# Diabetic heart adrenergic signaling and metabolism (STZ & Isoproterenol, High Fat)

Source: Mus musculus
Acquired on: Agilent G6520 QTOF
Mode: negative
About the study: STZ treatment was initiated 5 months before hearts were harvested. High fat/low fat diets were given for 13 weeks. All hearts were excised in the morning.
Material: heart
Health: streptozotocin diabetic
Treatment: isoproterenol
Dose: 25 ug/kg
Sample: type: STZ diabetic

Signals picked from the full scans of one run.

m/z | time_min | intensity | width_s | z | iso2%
132.931 | 13.27 | 2.9e3 | 101 | - | -
116.029 | 13.27 | 1.1e3 | 13 | - | -
270.836 | 13.27 | 1.0e3 | 10 | - | -
370.740 | 13.27 | 1.0e3 | 12 | - | -
230.901 | 13.27 | 9.6e2 | 12 | - | -
489.254 | 13.29 | 8.8e2 | 65 | - | -
138.933 | 13.31 | 4.4e3 | 124 | - | -
60.989 | 13.31 | 1.9e3 | 87 | - | -
352.767 | 13.31 | 1.3e3 | 33 | - | -
362.036 | 13.31 | 8.0e2 | 7 | - | -
260.866 | 13.32 | 9.6e2 | 9 | - | -
515.259 | 13.32 | 8.7e2 | 43 | - | -
238.849 | 13.34 | 2.5e3 | 86 | - | -
790.512 | 13.34 | 8.2e2 | 20 | - | -
368.737 | 13.36 | 1.3e3 | 25 | - | -
282.237 | 13.36 | 8.4e2 | 16 | - | -
503.252 | 13.37 | 8.7e2 | 39 | - | -
304.762 | 13.39 | 8.7e2 | 23 | - | -
959.942 | 13.41 | 1.4e3 | 124 | - | -
419.044 | 13.41 | 8.4e2 | 18 | - | -
443.114 | 13.44 | 1.7e3 | 108 | 1 | -
336.797 | 13.46 | 8.2e2 | 8 | - | -
374.760 | 13.47 | 1.1e3 | 29 | - | -
137.027 | 13.49 | 7.9e2 | 10 | - | -
196.911 | 13.51 | 1.1e3 | 29 | - | -
154.935 | 13.52 | 2.8e3 | 8 | - | -
405.142 | 13.52 | 9.0e2 | 33 | - | -
370.735 | 13.54 | 8.7e2 | 9 | - | -
310.782 | 13.57 | 1.9e3 | 24 | - | -
193.027 | 13.57 | 1.1e3 | 12 | - | -
370.741 | 13.59 | 9.1e2 | 13 | - | -
260.868 | 13.61 | 9.7e2 | 11 | - | -
270.834 | 13.61 | 8.8e2 | 30 | - | -
470.236 | 13.61 | 8.2e2 | 50 | - | -
248.962 | 13.62 | 1.1e3 | 35 | - | -
489.251 | 13.62 | 8.1e2 | 7 | - | -
196.913 | 13.67 | 1.3e3 | 5 | - | -
282.241 | 13.71 | 8.4e2 | 43 | - | -
959.439 | 13.72 | 8.3e2 | 19 | - | -
443.112 | 13.74 | 1.2e3 | 15 | - | -
938.968 | 13.76 | 8.1e2 | 210 | - | -
154.908 | 13.77 | 4.0e3 | 11 | - | -
154.935 | 13.77 | 2.5e3 | 21 | - | -
296.804 | 13.77 | 1.4e3 | 11 | - | -
603.938 | 13.77 | 1.0e3 | 96 | - | -
260.868 | 13.80 | 9.5e2 | 13 | - | -
299.873 | 13.87 | 9.2e2 | 5 | - | -
243.907 | 13.89 | 4.0e3 | 10 | - | -
227.934 | 13.89 | 3.5e3 | 9 | - | -
209.967 | 13.89 | 3.1e3 | 10 | - | -
307.885 | 13.89 | 2.4e3 | 8 | - | -
245.904 | 13.89 | 2.3e3 | 12 | - | -
267.950 | 13.89 | 2.2e3 | 8 | - | -
251.977 | 13.89 | 1.9e3 | 10 | - | -
189.978 | 13.90 | 2.6e3 | 10 | - | -
191.976 | 13.90 | 1.2e3 | 8 | - | -
275.937 | 13.90 | 1.1e3 | 9 | - | -
211.962 | 13.90 | 1.1e3 | 8 | - | -
301.868 | 13.90 | 1.0e3 | 9 | - | -
283.900 | 13.90 | 9.3e2 | 10 | - | -
420.905 | 13.90 | 9.0e2 | 5 | - | -
225.941 | 13.92 | 4.3e3 | 8 | - | -
346.973 | 13.92 | 3.3e3 | 9 | - | -
291.911 | 13.92 | 2.5e3 | 11 | - | -
473.999 | 13.92 | 2.3e3 | 6 | - | -
229.931 | 13.92 | 1.4e3 | 10 | - | -
205.953 | 13.92 | 1.3e3 | 7 | - | -
511.954 | 13.94 | 2.1e3 | 6 | - | -
458.023 | 13.94 | 1.6e3 | 5 | - | -
965.588 | 13.94 | 1.5e3 | 10 | 1 | -
309.018 | 13.94 | 1.3e3 | 8 | - | -
517.961 | 13.94 | 8.9e2 | 5 | - | -
525.970 | 13.95 | 1.6e3 | 9 | - | -
585.898 | 13.95 | 1.0e3 | 4 | - | -
531.975 | 13.95 | 8.2e2 | 7 | - | -
509.995 | 13.97 | 1.3e3 | 7 | - | -
360.987 | 13.99 | 3.1e3 | 7 | - | -
323.033 | 13.99 | 1.7e3 | 8 | - | -
134.887 | 14.00 | 2.1e3 | 23 | - | -
539.984 | 14.00 | 2.0e3 | 7 | - | -
561.966 | 14.00 | 1.7e3 | 6 | - | -
394.935 | 14.00 | 1.6e3 | 8 | - | -
545.993 | 14.00 | 1.1e3 | 8 | - | -
524.009 | 14.02 | 1.6e3 | 7 | - | -
281.965 | 14.04 | 1.8e3 | 7 | - | -
136.884 | 14.04 | 9.3e2 | 20 | - | -
129.028 | 14.05 | 4.3e3 | 10 | - | -
337.046 | 14.05 | 2.9e3 | 8 | - | -
265.992 | 14.05 | 1.9e3 | 11 | - | -
553.996 | 14.05 | 1.6e3 | 7 | - | -
205.991 | 14.05 | 1.5e3 | 11 | - | -
979.609 | 14.05 | 1.5e3 | 9 | - | -
560.005 | 14.05 | 1.4e3 | 8 | - | -
221.964 | 14.05 | 1.3e3 | 13 | - | -
597.961 | 14.05 | 1.2e3 | 7 | - | -
480.884 | 14.05 | 9.9e2 | 11 | - | -
239.956 | 14.07 | 4.3e3 | 14 | 1 | -
223.982 | 14.07 | 3.3e3 | 13 | - | -
575.979 | 14.07 | 3.1e3 | 8 | 1 | -
259.919 | 14.07 | 2.2e3 | 13 | - | -
464.908 | 14.07 | 1.8e3 | 9 | - | -
591.953 | 14.07 | 1.7e3 | 8 | - | -
613.931 | 14.07 | 1.6e3 | 9 | - | -
280.225 | 14.07 | 1.1e3 | 13 | - | -
289.954 | 14.07 | 8.7e2 | 15 | - | -
203.994 | 14.09 | 4.0e3 | 12 | - | -
219.967 | 14.09 | 3.5e3 | 11 | - | -
259.921 | 14.09 | 2.4e3 | 13 | - | -
448.934 | 14.09 | 1.0e3 | 6 | - | -
208.009 | 14.09 | 9.1e2 | 9 | - | -
317.928 | 14.09 | 8.5e2 | 8 | - | -
321.900 | 14.10 | 2.4e3 | 12 | - | -
243.945 | 14.10 | 1.8e3 | 8 | - | -
201.995 | 14.10 | 8.8e2 | 4 | - | -
305.926 | 14.12 | 2.9e3 | 12 | - | -
437.057 | 14.12 | 1.2e3 | 37 | - | -
361.889 | 14.12 | 8.7e2 | 10 | - | -
258.917 | 14.12 | 8.6e2 | 12 | - | -
313.889 | 14.12 | 8.3e2 | 5 | - | -
281.964 | 14.14 | 2.0e3 | 15 | - | -
315.881 | 14.14 | 8.3e2 | 13 | - | -
297.913 | 14.15 | 9.0e2 | 12 | - | -
379.860 | 14.15 | 8.7e2 | 12 | - | -
363.885 | 14.15 | 8.7e2 | 9 | - | -
350.771 | 14.20 | 9.8e2 | 11 | - | -
238.849 | 14.24 | 1.5e3 | 42 | - | -
156.904 | 14.24 | 1.4e3 | 55 | - | -
280.223 | 14.24 | 1.3e3 | 34 | - | -
278.834 | 14.24 | 1.2e3 | 32 | - | -
260.868 | 14.24 | 9.1e2 | 51 | - | -
693.948 | 14.24 | 8.2e2 | 24 | - | -
441.115 | 14.25 | 2.1e3 | 108 | - | -
276.840 | 14.25 | 1.7e3 | 37 | - | -
108.895 | 14.25 | 1.7e3 | 52 | - | -
294.808 | 14.25 | 1.7e3 | 45 | - | -
72.965 | 14.25 | 1.2e3 | 71 | - | -
358.784 | 14.25 | 1.1e3 | 26 | - | -
310.781 | 14.25 | 8.2e2 | 9 | - | -
222.876 | 14.27 | 1.3e3 | 42 | - | -
443.114 | 14.27 | 1.2e3 | 57 | - | -
296.803 | 14.27 | 8.4e2 | 11 | - | -
204.902 | 14.29 | 2.7e3 | 74 | - | -
419.047 | 14.29 | 2.4e3 | 40 | - | -
160.052 | 14.29 | 1.3e3 | 10 | - | -
292.816 | 14.29 | 1.2e3 | 34 | - | -
342.809 | 14.29 | 8.4e2 | 51 | - | -
114.975 | 14.29 | 8.2e2 | 10 | - | -
116.956 | 14.30 | 1.6e3 | 31 | - | -
154.907 | 14.32 | 3.7e3 | 62 | - | -
983.965 | 14.32 | 1.9e3 | 512 | - | -
110.892 | 14.35 | 1.6e3 | 27 | - | -
247.029 | 14.35 | 1.3e3 | 43 | - | -
523.057 | 14.37 | 2.3e3 | 10 | - | -
561.010 | 14.37 | 1.0e3 | 10 | - | -
472.230 | 14.37 | 8.1e2 | 41 | - | -
525.040 | 14.39 | 2.6e3 | 10 | 1 | -
489.254 | 14.39 | 1.2e3 | 25 | 1 | -
509.063 | 14.39 | 1.2e3 | 6 | - | -
720.030 | 14.39 | 1.0e3 | 10 | - | -
256.224 | 14.39 | 9.9e2 | 57 | - | -
513.275 | 14.39 | 8.4e2 | 23 | - | -
662.078 | 14.42 | 2.9e3 | 10 | 1 | -
562.015 | 14.42 | 2.7e3 | 11 | 1 | -
736.010 | 14.42 | 1.8e3 | 10 | 1 | 80
515.265 | 14.42 | 9.3e2 | 31 | 1 | -
501.251 | 14.42 | 8.0e2 | 11 | - | -
722.019 | 14.44 | 1.1e3 | 11 | - | -
212.863 | 14.44 | 8.8e2 | 24 | - | -
196.911 | 14.44 | 8.2e2 | 22 | - | -
345.076 | 14.45 | 9.9e2 | 19 | - | -
215.022 | 14.45 | 8.8e2 | 20 | - | -
310.782 | 14.45 | 8.0e2 | 21 | - | -
959.941 | 14.47 | 1.3e3 | 144 | - | -
461.254 | 14.47 | 9.0e2 | 13 | - | -
258.909 | 14.47 | 9.0e2 | 29 | - | -
470.237 | 14.48 | 1.1e3 | 22 | - | -
893.577 | 14.50 | 9.6e2 | 30 | - | -
958.200 | 14.52 | 8.7e2 | 13 | - | -
154.934 | 14.53 | 3.0e3 | 37 | - | -
253.037 | 14.55 | 1.1e3 | 11 | - | -
60.989 | 14.58 | 1.4e3 | 71 | - | -
325.013 | 14.58 | 9.9e2 | 31 | - | -
132.930 | 14.60 | 1.5e3 | 74 | - | -
256.222 | 14.60 | 9.4e2 | 34 | - | -
278.835 | 14.63 | 1.1e3 | 31 | - | -
140.931 | 14.65 | 8.1e2 | 89 | - | -
433.277 | 14.68 | 1.7e3 | 59 | - | -
116.954 | 14.72 | 1.4e3 | 33 | - | -
325.017 | 14.72 | 8.6e2 | 10 | - | -
210.989 | 14.73 | 1.6e3 | 11 | - | -
501.244 | 14.77 | 8.3e2 | 31 | - | -
146.034 | 14.78 | 1.0e3 | 12 | - | -
489.259 | 14.85 | 1.2e3 | 31 | - | -
282.238 | 14.85 | 8.8e2 | 69 | - | -
289.096 | 14.88 | 1.0e3 | 10 | - | -
215.021 | 14.88 | 9.7e2 | 49 | - | -
245.074 | 14.92 | 3.4e3 | 11 | - | -
345.076 | 14.92 | 9.5e2 | 34 | - | -
399.015 | 14.93 | 1.3e3 | 13 | - | -
248.959 | 14.93 | 9.2e2 | 12 | - | -
156.979 | 14.95 | 8.3e2 | 11 | - | -
196.020 | 14.98 | 1.3e3 | 11 | - | -
503.252 | 14.98 | 8.7e2 | 40 | - | -
261.003 | 15.02 | 1.0e3 | 9 | - | -
276.976 | 15.03 | 1.6e3 | 10 | - | -
515.263 | 15.05 | 9.4e2 | 21 | - | -
248.963 | 15.08 | 8.9e2 | 9 | - | -
276.839 | 15.11 | 1.1e3 | 13 | - | -
443.115 | 15.11 | 9.6e2 | 31 | - | -
122.960 | 15.15 | 1.3e3 | 79 | - | -
258.908 | 15.18 | 1.2e3 | 28 | - | -
256.224 | 15.18 | 9.6e2 | 105 | - | -
447.257 | 15.23 | 1.0e3 | 25 | - | -
289.103 | 15.31 | 4.2e3 | 8 | 1 | -
407.263 | 15.31 | 1.4e3 | 67 | 1 | -
327.052 | 15.31 | 1.3e3 | 9 | - | -
311.084 | 15.33 | 8.9e2 | 5 | - | -
271.091 | 15.33 | 8.3e2 | 11 | - | -
289.101 | 15.35 | 4.5e3 | 12 | 1 | -
388.112 | 15.36 | 1.0e3 | 19 | - | -
467.016 | 15.38 | 2.3e3 | 9 | - | -
116.956 | 15.38 | 1.1e3 | 6 | - | -
482.990 | 15.40 | 2.7e3 | 11 | 1 | 11
447.250 | 15.40 | 1.0e3 | 13 | - | -
425.055 | 15.41 | 1.2e3 | 10 | - | -
286.897 | 15.41 | 1.0e3 | 21 | - | -
513.274 | 15.41 | 9.4e2 | 38 | - | -
249.023 | 15.48 | 1.1e3 | 17 | - | -
488.256 | 15.50 | 9.1e2 | 26 | - | -
345.071 | 15.51 | 1.5e3 | 32 | - | -
472.233 | 15.51 | 9.4e2 | 32 | - | -
280.223 | 15.53 | 1.4e3 | 91 | - | -
489.257 | 15.55 | 1.5e3 | 101 | - | -
472.226 | 15.55 | 8.3e2 | 9 | - | -
501.247 | 15.56 | 8.4e2 | 20 | - | -
254.064 | 15.58 | 1.1e3 | 8 | - | -
274.039 | 15.60 | 1.3e3 | 52 | - | -
503.257 | 15.60 | 1.1e3 | 20 | - | -
366.000 | 15.61 | 1.5e3 | 27 | - | -
329.056 | 15.61 | 1.5e3 | 8 | - | -
461.255 | 15.61 | 1.3e3 | 59 | - | -
236.852 | 15.61 | 1.1e3 | 33 | - | -
417.947 | 15.61 | 8.9e2 | 26 | - | -
273.079 | 15.61 | 8.9e2 | 15 | - | -
260.078 | 15.61 | 8.4e2 | 7 | - | -
210.914 | 15.61 | 8.0e2 | 17 | - | -
503.250 | 15.63 | 1.1e3 | 8 | - | -
487.263 | 15.65 | 2.3e3 | 274 | - | -
96.963 | 15.65 | 1.8e3 | 19 | - | -
122.971 | 15.65 | 1.7e3 | 18 | - | -
78.954 | 15.65 | 1.2e3 | 25 | - | -
274.044 | 15.65 | 1.2e3 | 6 | - | -
447.252 | 15.65 | 9.3e2 | 19 | - | -
403.966 | 15.65 | 8.0e2 | 25 | - | -
143.038 | 15.66 | 1.6e3 | 27 | - | -
381.972 | 15.66 | 1.0e3 | 26 | - | -
168.033 | 15.68 | 4.2e3 | 24 | - | -
182.048 | 15.68 | 2.8e3 | 21 | - | -
242.067 | 15.68 | 1.7e3 | 23 | - | -
288.053 | 15.68 | 1.2e3 | 32 | - | -
249.022 | 15.68 | 1.1e3 | 35 | - | -
254.061 | 15.68 | 1.0e3 | 7 | - | -
132.926 | 15.68 | 8.3e2 | 19 | - | -
401.974 | 15.70 | 1.2e3 | 21 | - | -
515.267 | 15.73 | 1.1e3 | 37 | - | -
167.027 | 15.73 | 1.0e3 | 16 | - | -
95.955 | 15.76 | 1.0e3 | 20 | - | -
488.257 | 15.76 | 1.0e3 | 39 | - | -
116.953 | 15.78 | 1.7e3 | 17 | - | -
513.273 | 15.78 | 1.0e3 | 6 | 1 | -
233.915 | 15.78 | 8.8e2 | 10 | - | -
145.052 | 15.78 | 8.3e2 | 42 | - | -
501.247 | 15.79 | 1.0e3 | 42 | - | -
173.948 | 15.79 | 8.0e2 | 69 | - | -
329.052 | 15.81 | 1.3e3 | 12 | - | -
132.927 | 15.81 | 9.7e2 | 46 | - | -
255.062 | 15.83 | 1.7e3 | 19 | - | -
470.237 | 15.83 | 1.4e3 | 110 | - | -
242.070 | 15.84 | 1.1e3 | 9 | - | -
210.915 | 15.86 | 8.9e2 | 7 | - | -
327.006 | 15.88 | 9.3e2 | 38 | - | -
122.968 | 15.89 | 1.5e3 | 7 | - | -
345.068 | 15.91 | 1.7e3 | 31 | - | -
236.848 | 15.93 | 1.2e3 | 13 | - | -
513.277 | 15.93 | 9.9e2 | 48 | - | -
325.011 | 15.96 | 2.0e3 | 114 | - | -
463.253 | 15.99 | 8.5e2 | 33 | - | -
122.964 | 16.01 | 1.3e3 | 8 | - | -
210.919 | 16.03 | 1.2e3 | 26 | - | -
234.908 | 16.08 | 9.6e2 | 22 | - | -
461.255 | 16.09 | 1.3e3 | 39 | - | -
447.250 | 16.09 | 8.4e2 | 21 | - | -
714.139 | 16.11 | 2.7e3 | 14 | 1 | -
280.223 | 16.11 | 1.0e3 | 13 | - | -
210.918 | 16.13 | 1.4e3 | 15 | - | -
198.943 | 16.13 | 1.2e3 | 125 | - | -
447.258 | 16.13 | 1.1e3 | 14 | - | -
233.912 | 16.13 | 1.1e3 | 23 | - | -
194.896 | 16.13 | 9.6e2 | 22 | - | -
515.268 | 16.14 | 9.5e2 | 14 | - | -
247.029 | 16.21 | 1.8e3 | 97 | - | -
177.956 | 16.23 | 9.5e2 | 7 | - | -
885.524 | 16.24 | 1.2e3 | 9 | - | -
78.954 | 16.26 | 2.6e3 | 13 | - | -
194.899 | 16.26 | 1.4e3 | 4 | - | -
161.986 | 16.26 | 1.3e3 | 13 | - | -
161.983 | 16.28 | 1.1e3 | 13 | - | -
217.975 | 16.28 | 9.9e2 | 8 | - | -
959.943 | 16.28 | 9.5e2 | 23 | - | -
280.224 | 16.29 | 9.2e2 | 17 | - | -
503.253 | 16.33 | 9.0e2 | 22 | - | -
248.960 | 16.33 | 8.5e2 | 58 | - | -
214.902 | 16.34 | 8.3e2 | 27 | - | -
249.021 | 16.34 | 8.3e2 | 27 | - | -
292.878 | 16.41 | 1.1e3 | 24 | - | -
116.951 | 16.44 | 1.3e3 | 35 | - | -
233.915 | 16.46 | 1.6e3 | 17 | - | -
434.281 | 16.46 | 8.3e2 | 9 | - | -
345.074 | 16.47 | 1.4e3 | 93 | - | -
194.898 | 16.56 | 1.2e3 | 14 | - | -
435.262 | 16.56 | 8.1e2 | 61 | - | -
714.138 | 16.64 | 3.7e3 | 17 | 1 | -
488.263 | 16.64 | 8.8e2 | 38 | - | -
280.223 | 16.66 | 1.1e3 | 172 | - | -
447.258 | 16.66 | 9.4e2 | 19 | - | -
603.937 | 16.67 | 1.4e3 | 307 | - | -
390.237 | 16.67 | 8.4e2 | 84 | - | -
173.947 | 16.69 | 1.0e3 | 67 | - | -
444.225 | 16.71 | 8.0e2 | 46 | - | -
274.038 | 16.74 | 1.2e3 | 31 | - | -
434.275 | 16.77 | 8.3e2 | 24 | - | -
282.238 | 16.81 | 8.6e2 | 35 | - | -
327.008 | 16.82 | 9.7e2 | 29 | - | -
249.023 | 16.86 | 9.8e2 | 21 | - | -
268.889 | 16.89 | 1.1e3 | 28 | - | -
214.905 | 16.91 | 1.2e3 | 33 | - | -
248.962 | 16.96 | 8.2e2 | 21 | - | -
132.927 | 17.02 | 8.3e2 | 47 | - | -
434.279 | 17.02 | 8.3e2 | 50 | - | -
174.946 | 17.04 | 9.6e2 | 51 | - | -
268.887 | 17.07 | 8.0e2 | 13 | - | -
328.044 | 17.12 | 1.2e3 | 44 | - | -
503.256 | 17.14 | 9.1e2 | 35 | - | -
220.875 | 17.14 | 8.9e2 | 48 | - | -
463.260 | 17.15 | 9.6e2 | 11 | - | -
220.878 | 17.15 | 9.3e2 | 10 | - | -
194.900 | 17.17 | 1.1e3 | 5 | - | -
501.248 | 17.17 | 8.5e2 | 56 | - | -
435.265 | 17.19 | 8.3e2 | 57 | - | -
435.267 | 17.20 | 8.4e2 | 21 | - | -
515.263 | 17.20 | 8.3e2 | 45 | - | -
513.274 | 17.22 | 9.5e2 | 31 | - | -
247.030 | 17.25 | 1.8e3 | 72 | - | -
433.278 | 17.29 | 2.9e3 | 303 | - | -
503.255 | 17.29 | 9.5e2 | 53 | - | -
959.936 | 17.29 | 8.7e2 | 8 | - | -
116.949 | 17.32 | 1.4e3 | 35 | - | -
174.943 | 17.39 | 9.3e2 | 9 | - | -
488.262 | 17.39 | 8.1e2 | 14 | - | -
194.900 | 17.40 | 1.8e3 | 23 | - | -
248.959 | 17.45 | 8.5e2 | 15 | - | -
156.933 | 17.47 | 1.1e3 | 38 | - | -
262.995 | 17.50 | 8.0e2 | 7 | - | -
489.259 | 17.54 | 1.6e3 | 100 | - | -
364.876 | 17.54 | 9.2e2 | 10 | - | -
116.948 | 17.55 | 1.2e3 | 9 | - | -
447.255 | 17.55 | 1.2e3 | 76 | - | -
274.043 | 17.55 | 8.1e2 | 17 | - | -
155.938 | 17.57 | 8.4e2 | 50 | - | -
194.896 | 17.65 | 1.3e3 | 8 | - | -
196.896 | 17.65 | 1.1e3 | 12 | - | -
174.944 | 17.65 | 9.2e2 | 21 | - | -
959.941 | 17.67 | 1.1e3 | 167 | - | -
463.252 | 17.67 | 1.0e3 | 48 | - | -
116.950 | 17.70 | 1.1e3 | 17 | - | -
390.233 | 17.77 | 8.3e2 | 7 | - | -
156.935 | 17.78 | 1.1e3 | 99 | - | -
488.264 | 17.78 | 8.4e2 | 68 | - | -
327.008 | 17.78 | 8.3e2 | 47 | - | -
204.900 | 17.80 | 8.2e2 | 8 | - | -
473.255 | 17.82 | 8.0e2 | 13 | - | -
248.961 | 17.85 | 8.0e2 | 17 | - | -
461.256 | 17.87 | 1.7e3 | 87 | - | -
268.889 | 17.88 | 9.8e2 | 51 | - | -
289.896 | 17.90 | 8.2e2 | 36 | - | -
134.886 | 17.92 | 1.1e3 | 71 | - | -
434.280 | 17.98 | 8.9e2 | 29 | - | -
229.071 | 18.00 | 2.5e3 | 35 | - | -
136.928 | 18.00 | 2.2e3 | 98 | - | -
463.251 | 18.02 | 9.6e2 | 20 | - | -
434.275 | 18.02 | 8.9e2 | 9 | - | -
449.272 | 18.03 | 1.3e3 | 185 | - | -
272.871 | 18.05 | 8.6e2 | 50 | - | -
239.023 | 18.08 | 1.2e3 | 13 | - | -
194.899 | 18.12 | 1.5e3 | 24 | - | -
287.899 | 18.13 | 1.3e3 | 47 | - | -
247.030 | 18.13 | 1.3e3 | 23 | - | -
307.063 | 18.13 | 1.2e3 | 10 | - | -
408.267 | 18.13 | 8.5e2 | 35 | - | -
288.896 | 18.15 | 3.7e3 | 104 | - | -
